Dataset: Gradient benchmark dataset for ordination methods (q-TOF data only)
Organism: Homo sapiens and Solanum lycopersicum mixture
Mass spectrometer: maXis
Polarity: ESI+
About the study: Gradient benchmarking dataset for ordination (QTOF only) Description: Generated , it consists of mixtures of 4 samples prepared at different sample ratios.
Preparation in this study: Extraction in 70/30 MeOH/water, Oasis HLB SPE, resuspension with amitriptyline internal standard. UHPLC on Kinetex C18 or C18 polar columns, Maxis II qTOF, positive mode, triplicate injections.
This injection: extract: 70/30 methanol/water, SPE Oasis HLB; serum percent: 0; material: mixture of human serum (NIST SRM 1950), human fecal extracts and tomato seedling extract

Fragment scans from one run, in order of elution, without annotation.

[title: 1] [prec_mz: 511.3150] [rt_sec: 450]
mz	Relative [%]
95.083	3
97.100	2
98.983	6
107.086	1
109.101	3
121.101	2
123.116	1
133.097	1
135.118	3
137.134	2
139.110	2
149.131	2
155.011	13
163.148	1
173.020	7
177.160	2
184.074	7
229.048	1
247.058	2
247.240	4
265.253	6
339.290	100
340.294	23
341.289	3

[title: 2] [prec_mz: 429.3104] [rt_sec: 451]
mz	Relative [%]
107.084	13
109.064	15
121.064	17
145.101	16
147.116	13
159.080	12
159.117	12
165.128	22
173.095	24
181.122	22
183.138	14
185.132	28
187.147	15
199.149	15
211.147	16
225.163	14
229.160	39
243.174	13
247.170	12
267.174	45
285.185	36
295.206	18
297.223	19
315.232	33
393.280	51
394.281	12
411.290	100
412.293	24

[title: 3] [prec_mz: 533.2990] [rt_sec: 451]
mz	Relative [%]
97.065	4
109.102	7
117.091	4
123.042	4
153.126	5
176.992	34
184.074	8
195.003	100
196.005	11
197.165	8
221.160	5
259.138	4
269.039	16
279.225	5
337.265	4
339.289	79
340.299	18
356.290	18
357.307	6
379.283	6
441.230	8
457.199	4
459.250	4
460.249	5
475.214	7
514.441	6
515.266	7
516.306	4

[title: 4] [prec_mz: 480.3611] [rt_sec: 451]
mz	Relative [%]
104.105	29
109.100	12
125.000	24
142.086	21
143.073	7
144.080	100
149.095	16
165.092	50
166.098	9
177.086	9
179.104	8
181.025	26
184.072	91
189.129	14
201.159	14
203.113	8
205.126	17
213.129	7
240.101	23
337.293	8
339.285	14
348.296	28
349.293	17
375.215	7
381.330	14
382.334	9
399.340	11
400.343	7

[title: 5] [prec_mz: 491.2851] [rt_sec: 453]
mz	Relative [%]
84.079	6
98.979	7
109.104	7
116.072	27
137.001	6
137.043	11
154.988	8
155.011	13
156.047	9
157.057	9
165.093	10
176.991	42
177.999	7
191.022	6
195.004	33
196.059	7
202.059	13
219.079	9
229.012	6
251.031	100
265.254	6
337.279	6
339.301	8
364.967	7
399.228	18
400.242	8
417.237	7
451.284	6

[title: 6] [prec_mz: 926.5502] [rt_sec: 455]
mz	Relative [%]
171.116	12
203.139	15
211.143	8
260.157	11
270.181	8
274.086	16
341.219	12
343.146	23
371.140	76
372.144	18
395.264	9
453.293	11
456.226	22
484.225	100
485.228	27
501.361	8
582.368	9
597.306	42
598.310	13
599.312	9
655.389	10
668.344	24
669.334	10
739.386	15
741.389	8
810.410	10
825.478	9
896.521	9

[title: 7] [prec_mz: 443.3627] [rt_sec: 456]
mz	Relative [%]
95.078	8
109.094	7
119.083	7
123.115	10
137.096	9
149.093	13
151.077	12
161.094	9
163.111	18
165.090	100
166.091	13
175.108	8
177.093	10
189.093	18
189.161	8
191.105	10
193.085	8
196.059	9
199.147	9
203.106	9
205.124	19
213.161	13
217.124	7
231.139	19
231.174	8
259.210	7
425.343	8
443.356	17

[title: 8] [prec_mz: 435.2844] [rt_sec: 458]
mz	Relative [%]
107.087	9
109.098	8
137.057	40
147.115	19
151.113	7
161.133	21
162.140	7
163.075	8
173.132	12
174.989	7
175.146	7
177.091	22
185.136	7
187.146	10
191.108	11
195.061	27
238.077	6
251.126	8
255.212	100
256.213	28
273.220	56
274.229	15
347.192	8
351.150	7
358.284	8
375.246	26
415.319	8
416.321	9

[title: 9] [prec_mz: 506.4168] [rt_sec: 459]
mz	Relative [%]
104.106	100
105.110	4
132.102	26
135.079	3
157.096	2
160.028	2
163.079	2
184.073	3
201.854	2
208.059	2
290.211	2
351.188	2
444.255	2
451.210	2
503.348	4

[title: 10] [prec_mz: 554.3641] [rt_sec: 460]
mz	Relative [%]
107.079	7
111.121	4
123.084	4
126.023	19
135.079	7
151.074	100
152.077	15
161.093	8
163.152	4
175.112	5
177.091	11
178.096	6
189.121	7
189.168	5
191.105	42
192.110	8
198.973	4
205.116	12
213.136	5
236.240	5
279.266	5
291.273	5
303.120	5
400.334	6
404.276	5
429.306	5
429.338	10
430.342	9

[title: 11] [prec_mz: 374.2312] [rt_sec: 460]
mz	Relative [%]
82.078	4
107.083	5
120.079	4
130.064	100
131.066	10
188.107	5
191.105	4
199.128	6
202.121	5
212.098	5
213.147	6
216.126	8
227.118	14
227.154	4
228.125	5
228.161	6
229.180	8
241.132	16
242.138	11
245.165	60
246.162	4
247.169	4
247.240	9
257.164	30
337.203	5
369.201	7
371.986	5
372.217	7

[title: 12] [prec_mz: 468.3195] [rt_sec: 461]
mz	Relative [%]
93.067	5
98.982	36
107.083	11
145.015	6
155.009	70
161.132	8
173.018	11
175.112	10
175.150	8
203.147	7
213.165	8
217.154	6
296.252	5
296.293	14
327.251	11
327.290	100
328.295	24
402.211	5

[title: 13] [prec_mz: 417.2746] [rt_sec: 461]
mz	Relative [%]
95.085	25
107.082	37
121.099	23
135.115	33
137.057	79
149.135	28
177.092	93
178.092	29
191.110	30
199.144	26
283.234	29
313.216	75
314.222	45
317.243	34
319.189	32
337.205	78
338.200	52
339.229	39
349.169	23
351.181	38
355.219	46
356.214	24
357.205	29
357.242	81
358.237	29
359.250	32
401.266	30
415.248	100

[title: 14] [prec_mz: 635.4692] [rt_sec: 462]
mz	Relative [%]
135.118	2
185.133	1
191.178	2
243.084	5
253.160	2
259.056	2
261.066	2
261.103	8
317.203	2
319.202	4
321.241	5
325.222	3
335.171	2
335.222	3
335.254	3
337.119	2
337.206	49
338.206	12
339.151	1
339.193	7
355.217	100
356.219	21
357.213	5
369.199	3
370.193	2
373.224	7
512.256	2
633.428	1

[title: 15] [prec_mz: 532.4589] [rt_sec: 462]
mz	Relative [%]
84.080	5
109.102	6
116.985	5
128.107	100
129.109	14
154.091	5
159.092	5
176.991	20
190.131	5
195.004	28
197.161	6
204.134	5
216.201	9
243.221	6
333.172	5
339.288	18
370.310	21
401.350	6
427.366	6
441.231	8
496.429	8
497.410	8
511.345	6
514.376	7
514.440	72
515.443	29
516.444	8
529.356	7

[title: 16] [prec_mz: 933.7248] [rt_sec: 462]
mz	Relative [%]
211.144	3
334.171	3
337.205	39
338.208	7
339.160	3
339.193	17
339.262	3
340.192	3
341.196	3
351.182	6
355.215	100
356.215	19
357.231	3
369.153	3
369.191	11
370.199	4
373.222	6
378.228	5
419.280	3
617.436	3
631.425	16
632.423	14
633.442	4
635.453	64
636.397	3
636.461	21
637.382	3
637.447	4

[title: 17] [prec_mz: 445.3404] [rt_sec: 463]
mz	Relative [%]
93.066	3
98.057	3
116.074	5
149.095	6
150.097	5
151.075	100
152.078	7
159.109	3
165.092	4
177.089	9
178.049	8
189.127	4
191.108	39
192.109	8
193.161	3
196.036	3
196.060	18
205.120	14
243.216	4
290.174	3
311.232	4
358.308	4
384.331	4
429.384	20
443.352	5

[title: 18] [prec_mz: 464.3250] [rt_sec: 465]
mz	Relative [%]
81.057	4
105.068	4
123.114	6
134.106	4
149.095	5
149.133	5
152.071	4
155.010	4
165.087	4
183.116	4
196.060	5
203.154	5
261.100	5
292.301	100
293.301	28
310.283	6
310.310	21
311.088	4
311.319	5
390.279	10
446.302	8

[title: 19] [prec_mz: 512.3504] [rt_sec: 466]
mz	Relative [%]
95.087	10
98.983	9
109.101	15
133.100	9
135.111	9
136.039	100
137.043	13
154.048	20
155.009	9
159.113	10
163.151	15
173.128	10
177.126	22
184.072	83
191.153	9
201.166	14
213.163	10
215.177	11
236.097	11
241.198	10
304.155	9
323.274	23
339.287	20
340.291	9
341.285	26
342.284	11
494.325	38
495.327	26

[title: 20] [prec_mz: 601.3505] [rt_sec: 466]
mz	Relative [%]
95.087	1
98.983	6
109.100	2
123.079	1
137.135	1
155.011	17
165.161	1
173.020	6
243.031	1
261.036	3
267.270	4
317.060	3
335.078	3
337.202	2
341.305	100
342.308	31
343.315	3
421.276	1

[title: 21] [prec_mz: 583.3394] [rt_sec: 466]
mz	Relative [%]
98.984	27
151.081	5
154.983	8
155.010	100
173.019	5
183.114	5
184.073	12
225.015	6
267.265	9
286.121	5
317.085	6
341.304	26
342.309	7
423.308	6
558.017	18
565.325	8

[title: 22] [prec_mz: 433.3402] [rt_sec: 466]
mz	Relative [%]
95.083	6
109.100	9
119.083	7
133.098	8
136.039	16
145.099	9
146.104	6
147.117	20
157.099	7
159.114	19
161.133	14
165.093	5
173.133	16
187.151	10
195.060	6
199.147	7
204.066	5
232.096	6
253.194	37
254.199	10
255.210	11
271.206	100
272.209	24
273.215	8
289.218	37
290.226	5
307.160	5
382.313	5

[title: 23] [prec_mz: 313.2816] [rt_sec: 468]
mz	Relative [%]
79.054	19
81.068	20
85.029	13
91.054	51
92.058	17
93.068	74
95.048	16
95.085	84
97.063	20
97.096	15
105.069	96
107.084	65
109.100	100
113.058	24
119.086	58
121.100	96
123.114	36
124.113	28
133.100	50
135.117	62
137.133	12
147.116	47
149.130	12
161.131	26
177.163	12
259.242	13
277.252	18
295.264	16

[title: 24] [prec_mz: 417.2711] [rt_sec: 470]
mz	Relative [%]
107.088	5
119.086	6
121.101	6
131.084	4
135.116	6
137.060	23
157.102	5
159.117	5
161.136	4
163.073	10
173.014	4
177.089	23
181.128	4
191.110	8
195.137	4
204.183	4
215.174	5
229.194	4
315.228	100
316.230	29
339.231	40
340.233	5
341.282	6
342.288	6
357.239	43
358.245	9
370.312	14
415.239	7

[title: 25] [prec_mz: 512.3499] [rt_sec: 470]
mz	Relative [%]
107.084	22
109.101	26
121.100	43
135.115	76
136.039	66
147.116	31
149.131	47
154.049	53
161.131	29
163.112	25
163.148	36
173.133	23
177.127	74
184.073	69
189.163	43
191.141	43
213.163	24
218.079	30
231.174	29
236.091	88
250.106	47
264.126	26
318.170	28
323.274	71
330.170	27
341.284	81
494.327	100
495.327	42

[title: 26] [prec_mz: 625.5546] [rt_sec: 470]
mz	Relative [%]
95.083	2
121.100	3
133.100	2
135.115	2
147.115	2
161.131	2
259.241	4
277.253	2
287.948	2
289.941	3
295.263	10
296.269	2
331.952	2
351.961	2
393.969	5
413.978	4
415.976	2
455.990	4
475.997	4
477.992	8
478.992	2
540.007	19
541.010	8
558.018	6
559.019	3
622.029	100
623.032	66
624.034	14

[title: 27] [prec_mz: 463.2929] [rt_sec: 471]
mz	Relative [%]
93.068	3
95.084	6
98.983	15
105.070	4
107.084	5
109.100	7
123.113	4
127.014	14
133.100	9
135.114	4
137.130	4
147.115	9
149.093	4
149.131	3
150.098	3
151.076	9
155.009	19
161.131	7
175.147	6
183.040	17
189.125	3
201.050	9
245.229	6
263.236	4
337.272	100
338.277	26
339.280	5
361.225	3

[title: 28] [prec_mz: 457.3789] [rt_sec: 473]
mz	Relative [%]
105.065	31
107.088	45
121.099	28
135.079	30
135.113	35
144.079	80
145.085	28
147.119	41
149.092	39
149.131	28
159.113	26
165.088	89
171.115	29
175.153	32
177.163	44
189.162	67
201.165	32
203.183	41
205.121	41
213.163	38
235.171	61
249.186	47
285.219	56
295.250	24
397.267	45
421.292	54
422.347	33
439.358	100

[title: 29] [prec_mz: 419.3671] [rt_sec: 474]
mz	Relative [%]
105.069	8
107.085	14
109.101	12
110.068	9
122.058	9
135.118	11
147.116	10
159.116	13
161.130	9
173.128	8
177.127	8
187.146	11
199.150	13
213.164	19
227.178	9
241.198	11
281.225	15
315.230	18
337.204	12
351.183	8
357.239	38
358.244	11
365.316	12
370.314	100
371.312	27
383.327	16
387.336	13
417.260	77

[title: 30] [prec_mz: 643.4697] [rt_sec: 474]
mz	Relative [%]
147.079	2
277.237	3
279.085	2
317.123	2
317.209	100
318.215	15
319.213	5
343.224	9
349.147	4
349.235	25
351.188	2
366.082	2
367.152	3
519.850	2
603.044	3

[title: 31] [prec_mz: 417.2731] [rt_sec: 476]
mz	Relative [%]
95.085	18
109.101	32
133.100	22
137.060	18
147.118	15
150.093	15
157.098	15
159.113	18
163.070	14
173.128	18
177.092	38
191.105	23
201.164	22
203.177	14
213.165	15
215.177	14
255.208	16
273.214	15
315.232	59
316.234	14
328.268	14
339.231	49
357.241	96
358.246	20
365.319	23
370.311	100
383.335	23
387.339	27

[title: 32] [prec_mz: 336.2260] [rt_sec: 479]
mz	Relative [%]
95.084	4
108.044	42
109.100	5
110.060	6
136.039	100
137.038	9
138.056	5
154.048	9
155.051	6
165.123	6
171.117	5
183.173	6
189.077	4
206.076	5
234.113	7
318.208	24
319.210	16

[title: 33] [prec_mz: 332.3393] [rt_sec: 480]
mz	Relative [%]
104.061	5
117.068	4
119.085	100
120.088	10
212.236	28
214.254	5

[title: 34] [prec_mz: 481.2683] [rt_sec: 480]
mz	Relative [%]
105.071	18
137.094	20
144.080	18
149.093	17
151.078	22
151.112	14
165.092	100
175.106	16
177.090	14
189.128	14
191.106	15
192.111	15
198.128	14
203.113	15
205.127	20
215.175	15
218.201	16
232.140	14
263.121	15
303.189	18
338.207	15
381.194	14
414.152	15
421.245	15
425.346	21
479.349	17

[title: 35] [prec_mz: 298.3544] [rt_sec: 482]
mz	Relative [%]
95.086	10
133.013	7
158.189	76
159.190	21
184.199	14
186.220	100
187.226	21
211.146	9
221.859	6
275.159	14
278.255	20
279.227	6

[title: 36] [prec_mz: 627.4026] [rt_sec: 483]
mz	Relative [%]
178.049	5
212.041	5
227.122	5
274.155	5
298.050	5
301.141	73
302.147	11
311.251	5
330.244	6
330.965	5
337.207	9
341.207	8
347.257	8
348.261	5
349.237	31
355.220	9
357.194	5
477.997	6
479.986	5
508.346	5
541.017	6
542.010	11
560.018	5
622.041	5
623.027	8
624.036	100
625.042	22
625.457	5

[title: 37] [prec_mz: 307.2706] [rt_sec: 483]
mz	Relative [%]
79.053	4
93.067	8
95.083	30
105.071	8
107.084	13
109.100	25
119.085	14
121.101	22
123.116	18
133.101	4
135.117	10
137.134	6
145.101	4
147.119	4
149.096	100
149.133	8
150.098	15
151.113	5
159.114	8
161.131	10
163.147	5
173.134	4
177.161	7
179.142	4
187.149	6
189.159	7
233.188	4
237.181	4

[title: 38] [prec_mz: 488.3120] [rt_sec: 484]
mz	Relative [%]
105.069	14
133.102	8
134.022	7
135.030	9
148.004	12
148.038	20
153.041	34
154.050	10
161.133	9
164.034	19
166.049	80
173.136	8
186.090	7
192.064	15
214.088	12
218.081	7
223.032	8
223.053	7
259.119	8
286.142	8
352.227	96
353.226	11
370.237	100
371.241	36
388.247	90
389.257	26
485.267	7
486.378	8

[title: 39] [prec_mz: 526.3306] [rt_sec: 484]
mz	Relative [%]
88.039	3
98.983	12
106.047	2
121.097	2
123.117	3
137.133	2
147.091	7
148.093	2
155.010	18
166.055	2
173.019	11
177.126	2
242.037	2
267.268	5
285.279	3
341.306	100
342.309	20
343.320	3
353.306	2
354.300	5
421.271	3
422.273	2
489.270	3
507.279	3
508.290	2
523.323	2
524.322	2
524.358	2

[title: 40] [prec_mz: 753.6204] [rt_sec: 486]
mz	Relative [%]
135.116	8
149.132	11
163.148	9
169.122	3
177.164	7
181.122	5
189.164	3
191.179	4
195.137	13
203.179	4
205.158	3
209.154	9
217.196	4
223.169	6
231.212	3
235.169	5
237.185	4
245.227	6
249.185	9
263.200	10
277.216	5
323.274	14
324.276	4
341.284	19
342.286	5
359.294	100
360.297	27
361.300	4

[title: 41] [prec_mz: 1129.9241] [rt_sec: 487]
mz	Relative [%]
135.115	1
149.131	3
163.148	2
169.121	2
177.163	2
181.122	1
191.179	2
195.138	3
203.179	1
205.195	2
209.153	3
223.169	3
231.210	1
235.169	1
237.185	2
245.227	3
249.185	3
263.200	3
277.215	2
323.273	5
324.277	1
341.284	14
342.286	3
359.294	100
360.297	25
361.302	3
699.570	2
735.591	1

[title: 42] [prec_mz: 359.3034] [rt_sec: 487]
mz	Relative [%]
93.068	27
95.084	49
105.069	13
107.085	71
109.100	53
119.084	18
121.100	68
123.116	16
133.100	33
135.081	12
135.116	100
147.116	28
149.132	85
150.135	13
151.111	13
159.117	13
161.132	21
163.147	40
175.147	19
177.127	21
177.164	15
181.121	14
187.148	12
189.164	25
195.138	26
203.179	18
249.184	16
263.200	12

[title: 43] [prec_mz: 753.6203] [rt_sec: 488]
mz	Relative [%]
121.100	3
135.116	8
149.131	11
151.111	3
163.148	10
177.163	7
181.122	5
189.163	3
191.179	4
195.137	12
203.179	4
205.158	4
209.153	8
217.195	4
223.169	5
231.210	3
235.168	4
245.226	5
249.184	10
263.200	8
277.216	4
323.272	12
324.277	3
341.284	18
342.287	4
359.294	100
360.297	26
361.299	3

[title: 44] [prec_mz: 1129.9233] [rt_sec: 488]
mz	Relative [%]
135.116	2
149.132	3
163.148	3
169.122	2
177.163	3
181.122	2
191.179	2
195.137	4
203.179	1
205.195	2
209.153	3
217.195	1
223.169	3
231.211	1
235.169	1
237.185	2
245.226	3
249.185	3
263.200	3
277.217	2
323.273	5
324.277	1
341.284	15
342.287	4
359.294	100
360.298	24
361.300	3
699.569	1

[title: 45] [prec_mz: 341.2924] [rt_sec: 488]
mz	Relative [%]
91.054	24
93.068	18
95.084	25
107.084	20
109.101	48
119.086	26
131.083	31
133.101	28
135.114	32
145.099	22
147.117	60
149.132	34
157.099	26
159.116	47
161.130	30
173.133	27
175.147	29
185.134	25
187.146	63
199.149	24
201.163	32
213.163	63
215.178	22
227.178	43
229.195	21
241.192	16
323.272	100
324.270	17

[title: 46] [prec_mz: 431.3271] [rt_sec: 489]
mz	Relative [%]
107.084	19
133.100	38
136.112	23
145.100	23
147.115	28
148.111	30
151.074	44
159.117	24
161.132	20
173.133	47
185.131	21
187.147	60
192.101	25
199.146	17
241.194	22
281.226	61
299.238	100
300.242	23
302.284	20
304.299	18
317.248	20
368.331	28
370.346	90
371.350	18
395.295	71
396.297	20
413.307	63
414.334	65

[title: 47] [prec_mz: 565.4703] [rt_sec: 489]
mz	Relative [%]
95.085	11
107.085	9
109.100	20
121.101	10
135.116	42
149.132	40
161.130	7
163.146	24
165.091	9
175.148	10
177.126	8
177.163	16
181.121	14
187.148	8
189.165	9
195.138	32
209.156	13
217.196	14
221.152	11
235.168	10
249.185	20
263.204	13
277.215	9
323.273	19
324.280	9
341.284	16
359.295	100
360.297	30

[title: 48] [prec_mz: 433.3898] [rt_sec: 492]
mz	Relative [%]
107.083	9
120.009	11
133.099	17
147.115	29
159.118	10
161.131	45
165.092	9
173.131	16
177.091	10
178.120	9
179.035	23
218.153	13
255.211	90
256.216	12
273.221	100
274.227	19
289.218	13
299.238	19
300.247	9
328.264	17
329.268	9
384.328	62
385.326	21
395.289	11
401.351	75
402.352	15
413.309	12
415.329	13

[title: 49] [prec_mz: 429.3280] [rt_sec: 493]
mz	Relative [%]
113.000	17
115.036	94
119.083	18
131.087	17
133.096	19
145.097	31
147.081	17
149.096	56
149.134	30
151.075	100
152.076	21
159.082	23
161.133	66
173.094	20
185.131	40
191.109	25
192.104	19
201.163	25
215.141	17
229.154	19
253.193	25
271.199	17
289.214	64
297.225	28
299.234	21
315.230	23
411.293	17
414.335	18

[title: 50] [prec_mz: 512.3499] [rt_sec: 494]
mz	Relative [%]
107.085	10
109.101	11
121.100	17
135.116	27
136.038	13
147.116	13
149.132	26
154.050	20
161.132	13
163.111	12
163.147	21
175.148	11
177.127	35
177.163	11
189.163	14
191.142	13
203.179	11
218.082	16
236.092	44
250.107	16
304.155	13
318.171	12
323.273	42
330.170	10
341.284	54
342.287	15
494.325	100
495.329	32

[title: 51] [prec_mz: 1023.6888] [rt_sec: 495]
mz	Relative [%]
154.049	1
177.165	1
236.091	2
304.154	1
323.274	7
324.274	2
341.284	18
342.288	4
494.326	100
495.329	32
496.332	5
512.336	58
513.341	18
514.341	3
